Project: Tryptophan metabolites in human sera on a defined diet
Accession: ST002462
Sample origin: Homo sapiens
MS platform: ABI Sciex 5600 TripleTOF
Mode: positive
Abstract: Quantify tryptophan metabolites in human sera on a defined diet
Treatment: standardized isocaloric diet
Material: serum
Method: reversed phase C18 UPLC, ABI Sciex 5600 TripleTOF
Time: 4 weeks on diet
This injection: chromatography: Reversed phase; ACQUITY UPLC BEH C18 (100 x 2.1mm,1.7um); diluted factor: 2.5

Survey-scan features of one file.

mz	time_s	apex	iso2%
336.168	1118	9.0e1	-
194.140	1118	6.9e1	-
367.860	1118	6.2e1	-
402.354	1118	5.6e1	-
158.169	1118	5.2e1	-
467.431	1120	3.5e2	-
491.429	1120	2.3e2	-
385.353	1120	2.2e2	-
407.802	1120	2.0e2	-
413.376	1120	1.9e2	-
401.312	1120	1.7e2	-
265.299	1120	1.6e2	-
363.317	1120	1.6e2	-
473.403	1120	1.6e2	-
449.417	1120	1.5e2	-
236.262	1120	1.3e2	-
442.355	1120	1.2e2	-
295.186	1120	1.0e2	-
315.209	1120	9.6e1	-
251.153	1120	9.0e1	-
323.186	1120	8.6e1	-
284.326	1120	8.3e1	-
185.134	1120	7.8e1	-
465.436	1120	6.3e1	-
329.307	1120	6.2e1	-
311.288	1120	5.5e1	-
188.072	1122	9.8e1	-
209.104	1122	7.4e1	-
84.051	1122	5.9e1	-
150.041	1122	5.1e1	-
415.322	1125	2.4e2	-
435.437	1125	2.1e2	-
283.203	1125	2.1e2	-
467.425	1125	1.8e2	-
367.345	1125	1.4e2	-
385.382	1125	1.3e2	-
493.442	1125	1.1e2	-
309.238	1125	1.0e2	-
164.160	1125	8.8e1	-
327.237	1125	8.3e1	-
